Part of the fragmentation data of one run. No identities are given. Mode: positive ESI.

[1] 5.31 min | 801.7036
m/z (Th): 151.062,158.961,159.072,280.117,289.130,317.170,372.167,386.102,437.289,441.343,449.228,467.352,473.142,515.189,581.224,583.341,601.263,628.429,628.880,661.082,670.107,688.396,690.251,708.907,723.856,736.917,781.374,797.554
rel. int.: 0.71,0.85,0.75,0.73,0.90,0.96,0.94,0.67,0.69,0.69,0.79,0.77,0.81,0.56,0.73,0.77,0.77,0.81,1.00,0.88,0.67,0.71,1.00,0.71,0.81,0.92,0.77,0.52

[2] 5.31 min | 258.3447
m/z (Th): 95.098,105.065,112.120,135.084,143.114,144.094,145.115,158.929,158.959,162.978,165.126,169.123,179.102,179.971,181.064,203.043,207.176,208.176,209.075,213.155,214.924,217.126,219.102,240.266,243.110,247.060,248.049,256.265,256.296
rel. int.: 0.54,0.53,0.60,0.53,0.61,0.54,0.43,0.49,0.49,0.53,0.69,0.61,0.43,0.43,0.47,0.57,0.48,0.55,0.52,0.49,0.69,0.55,0.90,1.00,0.43,0.47,0.43,0.88,0.94

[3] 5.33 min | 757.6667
m/z (Th): 135.010,202.061,212.156,257.186,275.930,323.119,335.117,345.183,351.153,371.189,393.250,431.488,435.253,506.813,517.250,541.827,547.310,597.419,652.068,669.159,674.161,675.364,702.211
rel. int.: 0.82,0.63,1.00,0.63,0.62,0.78,0.60,0.98,0.92,0.73,0.60,0.63,0.63,0.65,0.75,0.67,0.58,0.63,0.60,0.58,0.62,0.53,0.60

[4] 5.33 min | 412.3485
m/z (Th): 94.022,95.086,141.942,153.057,161.065,165.088,171.054,177.110,183.132,193.150,200.117,214.065,227.147,247.132,248.075,266.224,268.165,273.184,285.017,286.160,307.159,309.156,310.978,324.221,325.167,371.162,375.174,388.228,393.191,409.230,409.260,409.737,409.949,410.241,410.416,410.735
rel. int.: 0.47,0.76,0.47,0.48,0.52,0.48,0.58,0.55,0.49,0.52,0.57,0.66,0.53,0.54,0.52,0.73,0.54,0.48,0.72,0.58,1.00,0.63,0.49,0.49,0.67,0.82,0.52,0.61,0.63,0.69,0.48,0.76,0.51,0.57,0.58,0.52

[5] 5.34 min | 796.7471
m/z (Th): 121.063,147.075,177.015,191.153,227.789,234.191,259.203,276.274,277.213,279.894,288.927,305.122,310.228,380.213,394.135,403.109,414.133,440.161,453.324,470.946,475.292,545.279,548.260,553.243,566.008,579.163,655.248,696.896,703.294,709.199,718.097,740.379,741.510,762.424,781.357,794.533
rel. int.: 0.59,0.65,0.71,0.47,0.47,1.00,0.64,0.63,0.46,0.50,0.65,0.51,0.45,0.46,0.45,0.47,0.58,0.54,0.53,0.62,0.49,0.54,0.56,0.45,0.59,0.58,0.55,0.51,0.53,0.51,0.50,0.50,0.59,0.53,0.53,0.53

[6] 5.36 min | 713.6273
m/z (Th): 183.067,213.024,219.137,225.136,229.151,230.116,247.082,252.191,277.221,302.209,307.144,330.941,338.264,399.223,421.160,421.189,451.365,463.253,483.136,487.247,515.857,539.292,542.337,555.316,572.203,587.009,588.770,596.598,596.783,602.249,607.215,630.219,674.327,694.665,706.600,711.442
rel. int.: 0.87,0.68,0.62,0.58,0.57,0.58,0.58,0.67,0.65,0.59,0.57,0.71,0.58,0.67,0.70,0.65,0.64,0.83,0.61,0.72,0.67,0.58,0.62,0.61,0.58,0.65,0.64,0.74,0.59,0.64,0.59,0.58,0.57,0.58,0.59,1.00

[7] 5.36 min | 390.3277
m/z (Th): 140.977,155.097,156.092,164.123,165.147,173.137,175.011,177.113,185.084,195.132,207.093,211.129,219.134,221.141,223.096,235.123,243.173,244.023,247.204,261.093,266.078,278.119,285.141,293.150,298.052,298.203,308.160,313.168,334.204,340.174,341.095,347.412,373.139,387.231,387.726,388.224
rel. int.: 0.61,0.79,0.80,0.62,0.67,0.75,0.85,0.64,0.84,0.95,0.72,0.61,0.69,0.98,0.74,0.90,0.66,0.77,0.61,0.66,0.92,0.61,0.66,0.67,0.62,0.89,0.70,0.61,0.77,1.00,0.66,0.61,0.72,0.70,0.97,0.85

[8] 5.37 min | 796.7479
m/z (Th): 131.045,133.084,135.059,162.006,163.072,207.098,247.129,259.197,265.040,277.241,301.165,313.224,441.879,454.206,472.264,530.136,544.159,544.272,562.553,564.258,574.218,579.973,594.957,606.750,609.203,620.229,628.437,647.625,667.935,681.035,698.483,716.269,719.153,736.713,738.874,745.428
rel. int.: 0.64,0.61,0.74,0.66,0.62,0.59,0.66,0.75,0.87,0.69,0.62,0.74,0.69,0.69,0.57,0.64,0.85,0.71,0.80,0.61,0.59,0.95,0.57,0.66,0.92,0.72,0.59,0.64,0.61,0.71,0.61,0.59,0.66,0.59,1.00,0.59

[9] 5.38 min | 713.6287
m/z (Th): 175.117,179.064,221.121,239.091,257.141,269.105,283.102,288.930,297.921,333.091,335.146,339.216,367.289,397.202,409.172,413.266,424.240,445.252,464.033,517.168,527.244,539.185,564.268,603.397,615.303,617.106,619.342,635.560,642.793,647.813,663.710,682.432,689.985,694.408,699.956,709.384
rel. int.: 0.67,0.57,0.50,1.00,0.46,0.61,0.44,0.51,0.48,0.50,0.56,0.57,0.47,0.46,0.53,0.54,0.46,0.44,0.47,0.44,0.54,0.56,0.53,0.51,0.52,0.56,0.82,0.44,0.44,0.51,0.52,0.58,0.49,0.46,0.53,0.61

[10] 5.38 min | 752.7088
m/z (Th): 121.063,132.092,134.085,159.117,164.039,177.115,195.107,233.190,234.188,251.212,287.127,313.270,318.134,326.005,338.191,381.118,410.247,411.090,424.229,426.284,429.304,445.130,469.087,479.234,491.301,494.074,503.259,536.882,538.193,577.249,579.211,628.432,703.139,731.295,742.237,750.355
rel. int.: 0.45,0.58,0.59,0.49,0.51,0.59,0.54,1.00,0.47,0.49,0.59,0.49,0.49,0.57,0.57,0.58,0.51,0.47,0.45,0.52,0.58,0.48,0.47,0.51,0.47,0.45,0.46,0.51,0.52,0.61,0.45,0.53,0.48,0.45,0.47,0.52

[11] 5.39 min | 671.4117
m/z (Th): 147.114,157.058,173.103,203.040,273.121,287.073,302.168,325.154,327.901,331.097,333.084,333.208,336.937,338.266,347.100,347.208,356.881,385.184,403.401,407.126,411.304,462.158,463.253,482.048,482.279,513.334,525.259,553.245,571.351,585.223,595.251,627.270,652.358,669.250,669.419,671.421
rel. int.: 0.08,0.09,0.08,0.07,0.07,0.08,0.07,0.08,0.07,0.10,0.10,0.07,0.09,0.08,0.14,0.07,0.07,0.08,0.07,0.09,0.08,0.11,0.07,0.10,0.08,0.08,0.07,0.08,0.08,0.07,0.12,0.08,0.07,0.09,1.00,0.17

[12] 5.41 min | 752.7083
m/z (Th): 89.052,106.929,121.063,167.106,177.115,184.070,200.102,223.143,233.191,235.200,254.925,272.132,295.098,324.182,329.171,357.144,357.212,363.121,372.962,377.178,426.210,433.271,445.155,467.154,512.181,583.846,589.219,610.952,651.525,656.374,661.799,668.362,676.105,735.486,749.067,749.442
rel. int.: 0.29,0.35,0.34,0.34,0.36,0.34,0.37,0.35,1.00,0.37,0.39,0.48,0.34,0.30,0.36,0.37,0.30,0.34,0.31,0.34,0.34,0.34,0.30,0.34,0.30,0.48,0.33,0.30,0.35,0.37,0.33,0.42,0.34,0.39,0.38,0.32

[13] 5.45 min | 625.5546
m/z (Th): 127.030,153.037,158.996,177.160,186.087,202.063,251.077,251.133,259.106,261.096,262.100,278.026,279.129,293.245,303.140,304.135,310.154,318.223,319.204,375.194,379.272,381.082,386.039,389.173,396.059,409.164,428.245,477.258,497.978,507.328,514.529,531.882,544.182,568.610,573.445,622.902
rel. int.: 0.56,0.46,0.48,0.48,0.64,0.58,0.50,0.54,0.45,0.61,0.45,0.46,0.53,0.45,0.52,0.46,0.45,0.52,0.47,1.00,0.58,0.64,0.57,0.50,0.63,0.49,0.49,0.51,0.57,0.44,0.48,0.53,0.53,0.78,0.57,0.48

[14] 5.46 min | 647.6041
m/z (Th): 119.087,123.094,133.084,135.005,165.091,175.097,175.122,177.111,178.115,221.148,228.964,233.189,234.209,245.153,255.156,259.202,263.163,270.991,277.217,279.079,299.176,302.088,309.192,321.239,328.218,347.261,353.216,385.078,441.276,452.206,471.342,535.314,607.254,644.463,645.350,645.419
rel. int.: 0.38,0.37,0.68,0.38,0.39,0.55,0.39,0.95,0.66,0.67,0.52,0.97,0.48,0.38,0.61,0.48,0.45,0.40,0.88,0.41,0.45,0.36,0.39,0.83,0.42,0.36,0.49,0.36,0.66,0.36,0.41,1.00,0.42,0.41,0.38,0.38

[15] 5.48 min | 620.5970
m/z (Th): 123.081,133.084,134.089,135.075,166.091,185.108,193.117,211.103,221.111,228.131,233.188,234.193,235.068,237.215,246.104,250.177,251.180,252.112,255.255,271.151,273.203,285.111,287.142,309.206,348.217,353.113,356.982,363.262,377.270,408.146,451.246,471.801,491.352,494.277,603.406,618.218
rel. int.: 0.14,0.14,0.14,0.15,0.14,0.17,0.16,0.14,0.13,0.13,0.14,0.14,0.14,0.13,0.18,1.00,0.14,0.13,0.17,0.16,0.18,0.13,0.14,0.15,0.13,0.14,0.15,0.35,0.29,0.13,0.14,0.16,0.16,0.15,0.70,0.18

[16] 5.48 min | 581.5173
m/z (Th): 111.040,142.061,155.064,156.072,184.073,185.108,216.107,221.932,227.107,230.113,237.114,247.076,251.133,259.103,271.145,287.019,297.180,308.268,310.164,316.203,331.171,370.694,371.138,387.138,389.134,419.723,469.393,470.165,473.281,476.294,512.122,521.162,523.336,555.107,556.162,577.622
rel. int.: 0.60,0.57,0.58,0.46,0.52,0.54,0.58,0.46,0.59,1.00,0.51,0.43,0.64,0.48,0.54,0.57,0.46,0.59,0.45,0.58,0.51,0.46,0.53,0.69,0.47,0.53,0.61,0.47,0.51,0.47,0.53,0.45,0.46,0.47,0.52,0.45

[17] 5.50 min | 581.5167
m/z (Th): 140.081,171.067,175.106,191.101,199.095,201.072,215.085,227.135,229.076,230.117,255.112,314.186,322.247,323.241,347.171,367.167,369.171,383.191,387.389,389.806,393.148,394.249,399.040,450.748,452.177,453.104,460.213,460.926,520.100,540.434,545.799,550.088,557.797,564.083,576.232,579.280
rel. int.: 0.45,0.84,0.47,0.49,0.46,0.57,0.48,0.51,0.56,0.55,0.50,0.56,0.46,0.46,0.54,0.47,0.60,0.45,0.56,0.52,0.49,0.51,0.51,0.46,0.53,0.55,0.46,0.46,0.53,0.57,0.46,0.46,0.46,0.47,0.65,1.00

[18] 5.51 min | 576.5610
m/z (Th): 133.098,134.103,171.109,177.105,182.997,199.057,207.006,209.110,220.142,221.141,233.188,246.957,249.000,277.214,281.124,287.164,307.148,310.147,315.185,319.236,322.258,331.172,347.156,372.167,372.670,410.308,413.283,443.134,471.335,477.189,505.207,559.385,560.383,561.416,563.318,569.236
rel. int.: 0.49,0.44,0.45,0.40,0.48,0.57,0.66,0.40,0.39,0.48,0.42,0.43,0.42,0.48,0.46,0.45,0.39,0.39,0.52,0.51,0.43,0.88,0.52,0.53,0.39,0.40,0.51,0.51,0.44,0.43,0.49,1.00,0.80,0.48,0.40,0.58

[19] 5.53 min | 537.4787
m/z (Th): 97.026,200.996,210.115,215.091,220.964,239.119,244.944,253.111,264.163,269.160,278.226,280.200,285.151,287.161,292.163,297.259,307.284,321.185,323.112,328.373,357.155,365.058,387.162,425.212,436.084,469.678,471.178,480.482,494.225,494.867,496.222,507.961,514.245,521.313,534.323,535.220
rel. int.: 0.53,0.47,0.51,0.72,0.48,0.53,0.52,0.51,0.51,0.53,0.51,0.51,0.51,0.69,0.54,0.54,0.55,0.55,0.49,0.51,0.49,0.63,0.52,1.00,0.72,0.54,0.54,0.54,0.63,0.52,0.61,0.53,0.64,0.48,0.62,0.53

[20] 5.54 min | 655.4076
m/z (Th): 109.065,197.035,228.956,333.913,357.769,390.851,399.144,430.195,465.228,478.233,481.227,492.223,507.262,508.212,509.249,523.217,525.219,533.213,539.228,540.232,541.236,551.228,553.211,554.216,563.894,568.230,570.244,571.713,579.374,590.771,591.840,596.219,608.275,610.230,640.228,640.280
rel. int.: 0.23,0.23,0.21,0.21,0.24,0.23,0.21,0.21,0.25,0.23,0.21,0.21,0.22,0.29,0.24,0.31,0.24,0.30,0.46,0.51,0.34,0.28,0.40,0.21,0.22,1.00,0.21,0.23,0.21,0.21,0.21,0.32,0.26,0.23,0.24,0.21

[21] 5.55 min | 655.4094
m/z (Th): 171.117,175.148,243.157,333.168,363.201,371.193,401.178,454.232,497.218,499.801,504.264,507.226,508.148,518.193,519.203,523.198,524.196,525.207,533.208,534.232,535.231,539.233,540.234,542.346,550.235,551.232,553.213,554.224,556.229,568.229,569.233,571.233,579.257,582.277,583.265,588.240
rel. int.: 0.19,0.14,0.13,0.14,0.14,0.14,0.13,0.16,0.16,0.14,0.14,0.14,0.14,0.18,0.19,0.32,0.26,0.14,0.14,0.22,0.32,0.35,0.22,0.14,0.16,0.21,0.62,0.17,0.14,1.00,0.53,0.15,0.15,0.14,0.16,0.14

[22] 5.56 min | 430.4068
m/z (Th): 93.092,97.101,105.067,109.063,111.065,117.071,122.072,129.070,135.114,135.978,148.110,178.945,185.130,186.141,205.161,206.166,208.963,215.120,226.948,230.083,247.169,251.175,270.115,296.212,297.215,301.174,321.215,331.188,338.228,355.229,363.144,369.160,374.301,385.286,392.167,411.328
rel. int.: 0.38,0.40,0.43,0.39,0.40,0.50,0.38,0.40,0.40,0.39,0.38,0.50,0.47,0.50,0.38,0.35,0.42,0.42,0.35,0.48,0.59,0.58,0.39,0.98,0.36,0.36,0.53,0.51,0.41,0.80,1.00,0.69,0.39,0.41,0.38,0.51

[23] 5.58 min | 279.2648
m/z (Th): 75.037,95.083,107.051,111.036,115.077,117.071,123.121,134.985,137.133,141.088,149.132,151.147,163.085,163.149,165.129,167.137,173.134,177.095,195.135,196.907,198.976,209.154,215.103,224.081,239.193,241.077,241.117,241.194,242.962,243.203,245.228,254.141,260.104,261.271,277.110,277.154
rel. int.: 0.13,0.13,0.14,0.15,0.14,0.15,0.14,0.14,0.29,0.15,0.29,0.22,0.13,0.15,0.13,0.13,0.14,0.14,0.18,0.16,0.14,0.26,0.12,0.17,0.13,0.15,0.12,0.13,0.13,0.12,0.21,0.13,0.15,0.15,0.13,1.00

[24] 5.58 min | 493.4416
m/z (Th): 111.038,136.922,142.059,155.065,156.076,162.105,171.059,187.035,208.093,223.004,277.179,287.144,290.933,297.167,308.870,341.221,359.231,366.931,380.128,382.199,383.137,389.205,395.701,398.266,402.293,404.041,413.223,415.200,415.313,424.876,427.115,438.110,466.098,466.179,475.323,491.893
rel. int.: 0.71,0.73,0.61,0.79,0.55,1.00,0.64,0.60,0.61,0.84,0.69,0.76,0.64,0.58,0.66,0.64,0.90,0.56,0.64,0.68,0.60,0.66,0.60,0.63,0.53,0.73,0.63,0.61,0.81,0.60,0.56,0.61,0.63,0.66,0.61,0.64

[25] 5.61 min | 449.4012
m/z (Th): 142.035,147.044,153.064,166.081,177.026,194.080,206.060,213.800,234.116,244.901,247.242,264.118,269.925,301.183,302.181,310.123,322.701,337.171,351.116,356.148,366.161,371.185,392.176,401.168,402.131,406.227,410.183,412.148,433.503,442.188,443.181,446.273,446.445,447.294
rel. int.: 0.55,0.47,0.56,0.51,0.42,0.45,0.42,0.38,0.56,0.45,0.41,0.44,0.54,0.46,0.54,0.42,0.65,0.36,0.51,0.43,0.74,0.45,0.29,1.00,0.54,0.44,0.38,0.40,0.56,0.40,0.44,0.45,0.46,0.56

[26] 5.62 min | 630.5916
m/z (Th): 91.984,130.037,197.133,200.945,215.097,217.127,222.183,233.072,250.180,270.147,272.157,273.164,281.064,290.169,303.202,332.163,363.264,385.247,387.108,399.251,403.255,430.196,434.254,454.308,461.153,471.240,498.326,498.379,499.332,516.339,526.240,566.075,595.224,627.272,627.386,628.442
rel. int.: 0.24,0.26,0.26,0.23,0.24,0.24,0.37,0.26,0.95,0.26,0.58,0.28,0.25,0.42,0.56,0.24,0.29,0.92,0.23,0.24,0.54,0.27,0.24,0.23,0.27,0.25,0.60,0.27,0.35,0.35,0.25,0.24,0.30,0.62,0.47,1.00

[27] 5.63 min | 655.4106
m/z (Th): 449.235,477.225,482.227,491.203,493.221,505.224,507.203,509.212,510.225,511.231,519.202,520.210,523.199,524.195,524.241,525.210,533.223,535.198,536.200,539.225,540.236,541.232,551.225,552.229,553.203,554.205,566.210,567.222,568.230,569.233,580.200,583.252,595.218,596.228,611.250,652.412
rel. int.: 0.08,0.10,0.09,0.14,0.14,0.13,0.11,0.11,0.22,0.12,0.08,0.12,0.50,0.15,0.18,0.10,0.22,0.14,0.13,0.71,0.57,0.12,0.45,0.15,0.70,0.32,0.10,0.18,1.00,0.44,0.11,0.08,0.14,0.16,0.13,0.10

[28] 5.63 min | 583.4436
m/z (Th): 147.068,196.165,198.179,200.100,205.092,205.147,211.106,224.164,229.070,237.147,242.007,246.154,249.182,263.135,265.157,265.244,273.868,276.052,317.205,339.290,374.212,380.166,418.176,435.087,438.005,438.180,443.189,459.181,472.333,488.231,495.236,523.645,537.251,545.176,545.696,581.366
rel. int.: 0.13,0.09,0.08,0.09,0.10,0.10,0.09,0.09,0.10,0.11,0.09,0.09,0.11,0.09,0.08,0.09,0.09,0.10,0.10,0.08,0.09,0.09,0.22,0.09,0.12,0.12,0.09,0.12,0.09,0.09,0.09,0.09,0.09,0.11,0.10,1.00

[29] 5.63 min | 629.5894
m/z (Th): 121.074,179.136,220.937,222.187,250.178,256.962,259.940,272.162,273.163,286.195,290.172,295.221,299.169,303.207,304.211,333.200,357.215,361.201,363.260,364.276,365.012,379.267,385.245,386.246,403.259,423.220,485.203,486.685,498.329,565.257,607.244,626.272,626.383,627.135,627.267,627.399
rel. int.: 0.21,0.21,0.20,0.36,0.48,0.30,0.22,0.58,0.33,0.25,0.59,0.20,0.20,0.59,0.21,0.22,0.20,0.27,0.49,0.22,0.24,0.23,1.00,0.21,0.29,0.23,0.24,0.29,0.69,0.22,0.21,0.75,0.41,0.20,0.36,0.25

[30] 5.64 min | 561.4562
m/z (Th): 100.110,108.999,110.998,137.027,140.069,152.069,154.043,162.064,172.099,182.114,207.055,214.181,224.164,225.166,242.177,257.977,277.168,295.160,342.810,365.189,373.165,379.143,414.190,443.117,448.200,482.314,493.318,495.305,501.221,502.701,520.804,533.320,542.355,543.277,558.544,559.349
rel. int.: 0.08,0.11,0.08,0.10,0.07,0.07,0.07,0.10,0.08,0.14,0.11,0.08,1.00,0.26,0.07,0.10,0.08,0.07,0.07,0.08,0.09,0.10,0.08,0.07,0.09,0.08,0.08,0.07,0.07,0.08,0.08,0.09,0.07,0.08,0.07,0.08

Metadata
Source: Cyanobacteria
Mass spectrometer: maXis
Preparation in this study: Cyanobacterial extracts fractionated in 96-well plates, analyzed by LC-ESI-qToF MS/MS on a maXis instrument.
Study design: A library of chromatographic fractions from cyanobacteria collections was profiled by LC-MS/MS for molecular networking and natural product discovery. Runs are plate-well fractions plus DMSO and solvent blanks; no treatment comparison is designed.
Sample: method: LC-ESI-qToF MS/MS, maXis
Study: Cyanobacteria
MassIVE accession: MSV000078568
